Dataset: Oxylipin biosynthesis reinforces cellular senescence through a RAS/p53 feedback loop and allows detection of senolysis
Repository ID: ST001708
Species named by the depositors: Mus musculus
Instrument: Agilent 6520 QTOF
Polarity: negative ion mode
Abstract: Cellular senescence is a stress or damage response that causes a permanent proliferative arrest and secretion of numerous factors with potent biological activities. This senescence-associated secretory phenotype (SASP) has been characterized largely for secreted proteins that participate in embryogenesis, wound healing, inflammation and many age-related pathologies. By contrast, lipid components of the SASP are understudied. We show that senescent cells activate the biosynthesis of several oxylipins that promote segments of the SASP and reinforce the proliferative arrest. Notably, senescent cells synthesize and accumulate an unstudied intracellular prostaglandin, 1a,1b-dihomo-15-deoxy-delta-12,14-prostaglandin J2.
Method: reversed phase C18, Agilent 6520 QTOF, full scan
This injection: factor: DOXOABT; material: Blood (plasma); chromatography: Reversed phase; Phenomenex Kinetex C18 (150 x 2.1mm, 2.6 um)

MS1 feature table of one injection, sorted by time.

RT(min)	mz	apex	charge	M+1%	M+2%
10.70	1112.984	1.3e3	-	-	-
10.71	263.129	2.4e3	-	-	-
10.78	280.982	2.0e3	-	-	-
10.88	227.071	2.2e3	-	-	-
10.92	226.978	2.4e3	-	-	-
10.92	199.169	1.3e3	-	-	-
11.03	225.150	1.5e3	-	-	-
11.13	199.172	1.5e3	-	-	-
11.15	1055.942	1.5e3	-	-	-
11.22	129.091	2.9e3	-	-	-
11.27	199.075	2.0e3	-	-	-
11.27	216.933	1.2e3	-	-	-
11.52	427.233	3.1e3	1	33	-
11.52	656.887	1.4e3	-	-	-
11.69	411.178	1.5e3	-	-	-
11.72	241.145	1.6e3	-	-	-
11.83	281.248	1.6e3	-	-	-
11.84	213.149	2.4e3	1	20	-
11.84	224.027	1.5e3	-	-	-
11.86	221.154	1.3e3	-	-	-
11.89	121.030	2.3e3	-	-	-
11.93	227.071	3.3e3	-	-	-
11.98	226.979	3.2e3	-	-	-
11.98	199.169	1.3e3	-	-	-
12.03	656.885	1.4e3	-	-	-
12.06	172.940	1.4e3	-	-	-
12.16	127.039	1.2e3	-	-	-
12.25	101.003	1.8e3	-	-	-
12.41	249.963	1.7e3	1	21	-
12.68	329.176	1.8e3	-	-	-
12.78	241.143	2.4e3	-	-	-
12.78	329.184	1.4e3	-	-	-
12.84	774.637	1.9e3	-	-	-
12.84	702.597	1.8e3	-	-	-
12.84	851.476	1.4e3	-	-	-
12.85	115.076	2.4e3	-	-	-
12.85	699.561	1.3e3	-	-	-
12.87	641.573	3.2e3	1	59	-
12.87	728.594	2.8e3	-	-	-
12.87	111.044	1.2e3	-	-	-
12.89	858.619	2.5e3	1	66	-
12.89	850.469	2.1e3	-	-	-
12.89	934.565	1.5e3	-	-	-
12.90	330.977	2.9e3	-	-	-
12.92	329.287	1.4e3	-	-	-
12.92	115.037	1.3e3	-	-	-
12.94	773.632	3.1e3	-	-	-
12.95	593.120	1.2e3	-	-	-
12.97	220.147	2.2e3	-	-	-
12.97	490.326	1.9e3	-	-	-
12.97	85.029	1.8e3	-	-	-
12.97	99.080	1.7e3	-	-	-
12.97	729.598	1.4e3	-	-	-
13.02	75.009	1.2e3	-	-	-
13.04	281.248	1.7e3	-	-	-
13.04	406.186	1.7e3	-	-	-
13.04	768.863	1.4e3	-	-	-
13.05	236.108	2.5e3	-	-	-
13.05	127.072	1.3e3	-	-	-
13.16	192.115	2.1e3	-	-	-
13.19	300.096	1.3e3	-	-	-
13.21	141.053	1.3e3	-	-	-
13.24	199.134	1.3e3	-	-	-
13.24	619.267	1.3e3	-	-	-
13.26	103.040	1.3e3	-	-	-
13.27	79.958	1.3e3	-	-	-
13.29	319.141	1.6e3	-	-	-
13.31	333.206	1.6e3	-	-	-
13.34	227.989	1.8e3	-	-	-
13.39	309.173	2.2e3	-	-	-
13.39	305.176	1.8e3	-	-	-
13.39	249.962	1.5e3	-	-	-
13.44	315.147	1.6e3	-	-	-
13.48	125.060	1.9e3	-	-	-
13.49	313.151	1.7e3	-	-	-
13.49	199.080	1.3e3	-	-	-
13.49	193.088	1.2e3	-	-	-
13.51	169.085	1.2e3	-	-	-
13.53	127.040	2.1e3	-	-	-
13.53	121.030	1.9e3	-	-	-
13.54	309.173	3.0e3	-	-	-
13.54	143.107	2.2e3	-	-	-
13.54	255.067	1.8e3	-	-	-
13.54	315.153	1.5e3	-	-	-
13.54	373.177	1.4e3	-	-	-
13.58	93.035	3.2e3	-	-	-
13.59	211.137	1.6e3	-	-	-
13.61	209.150	1.7e3	-	-	-
13.61	172.941	1.2e3	-	-	-
13.63	170.944	2.7e3	-	-	-
13.63	153.091	1.8e3	-	-	-
13.64	580.947	1.4e3	-	-	-
13.64	362.942	1.3e3	-	-	-
13.66	139.076	1.5e3	-	-	-
13.66	211.132	1.4e3	-	-	-
13.73	99.045	1.8e3	-	-	-
13.74	271.135	2.6e3	-	-	-
13.74	199.168	1.2e3	-	-	-
13.85	442.238	2.5e3	-	-	-
13.85	249.963	1.5e3	-	-	-
13.85	315.146	1.5e3	-	-	-
13.85	429.149	1.3e3	-	-	-
13.86	197.962	3.0e3	-	-	-
13.90	375.182	1.4e3	-	-	-
13.91	220.146	2.8e3	-	-	-
13.93	209.153	1.2e3	-	-	-
13.93	152.084	1.2e3	-	-	-
13.95	191.107	1.4e3	-	-	-
14.10	445.189	3.3e3	-	-	-
14.13	1055.946	1.4e3	-	-	-
14.15	656.887	1.3e3	-	-	-
14.17	268.954	1.3e3	-	-	-
14.20	157.119	1.2e3	-	-	-
14.28	277.060	2.7e3	-	-	-
14.30	335.222	3.2e3	1	28	-
14.35	207.139	2.0e3	-	-	-
14.35	309.175	1.6e3	-	-	-
14.37	220.106	3.1e3	-	-	-
14.37	279.059	1.7e3	-	-	-
14.38	111.043	1.2e3	-	-	-
14.40	494.969	3.2e3	-	-	-
14.40	223.134	2.7e3	-	-	-
14.40	337.083	2.0e3	-	-	-
14.40	553.261	1.4e3	-	-	-
14.40	397.241	1.3e3	-	-	-
14.42	179.136	1.6e3	-	-	-
14.42	177.086	1.5e3	-	-	-
14.45	391.053	2.3e3	-	-	-
14.47	291.161	2.8e3	1	27	-
14.49	191.108	2.0e3	-	-	-
14.52	393.228	3.0e3	1	29	-
14.52	220.105	2.9e3	-	-	-
14.52	111.081	1.7e3	-	-	-
14.55	285.151	1.5e3	-	-	-
14.55	212.137	1.5e3	-	-	-
14.55	507.219	1.3e3	-	-	-
14.62	109.065	1.8e3	-	-	-
14.64	139.039	1.5e3	-	-	-
14.69	385.180	1.8e3	-	-	-
14.70	240.131	2.6e3	-	-	-
14.70	418.020	2.0e3	-	-	-
14.70	329.184	1.5e3	-	-	-
14.70	185.190	1.3e3	-	-	-
14.77	125.096	1.7e3	-	-	-
14.79	193.158	1.8e3	-	-	-
14.79	355.170	1.6e3	-	-	-
14.81	446.204	2.0e3	-	-	-
14.81	227.165	1.6e3	-	-	-
14.86	500.176	3.1e3	-	-	-
14.91	299.166	3.1e3	-	-	-
14.91	213.148	1.7e3	-	-	-
14.99	96.960	3.2e3	-	-	-
15.01	449.176	2.4e3	-	-	-
15.02	281.248	1.3e3	-	-	-
15.06	194.083	1.3e3	-	-	-
15.07	115.076	2.4e3	-	-	-
15.07	153.092	1.7e3	-	-	-
15.09	465.351	1.8e3	-	-	-
15.09	139.075	1.7e3	-	-	-
15.09	243.150	1.6e3	-	-	-
15.09	221.154	1.2e3	-	-	-
15.11	583.290	1.7e3	-	-	-
15.11	605.278	1.3e3	-	-	-
15.12	297.155	2.1e3	-	-	-
15.12	321.171	2.0e3	-	-	-
15.14	181.158	3.0e3	-	-	-
15.14	85.030	1.9e3	-	-	-
15.14	343.182	1.7e3	-	-	-
15.14	169.086	1.2e3	-	-	-
15.16	538.339	1.4e3	-	-	-
15.18	342.090	1.3e3	-	-	-
15.21	331.189	2.1e3	-	-	-
15.21	338.207	1.5e3	-	-	-
15.21	765.357	1.2e3	-	-	-
15.21	417.318	1.2e3	-	-	-
15.24	141.090	1.5e3	-	-	-
15.26	622.167	2.2e3	-	-	-
15.26	250.152	2.1e3	-	-	-
15.26	313.234	1.9e3	-	-	-
15.26	186.103	1.8e3	-	-	-
15.26	566.200	1.2e3	-	-	-
15.26	715.355	1.2e3	-	-	-
15.26	737.343	1.2e3	-	-	-
15.28	213.146	1.6e3	-	-	-
15.29	134.975	1.6e3	-	-	-
15.29	221.159	1.3e3	-	-	-
15.31	263.165	3.2e3	-	-	-
15.31	603.276	1.8e3	-	-	-
15.31	457.152	1.8e3	-	-	-
15.31	585.282	1.7e3	-	-	-
15.33	82.961	1.5e3	-	-	-
15.34	363.162	1.2e3	-	-	-
15.38	195.136	1.2e3	-	-	-
15.41	331.190	2.9e3	-	-	-
15.43	287.200	1.9e3	-	-	-
15.44	153.089	1.5e3	-	-	-
15.50	267.192	2.1e3	-	-	-
15.50	155.070	1.2e3	-	-	-
15.51	339.189	1.5e3	-	-	-
15.51	555.287	1.4e3	-	-	-
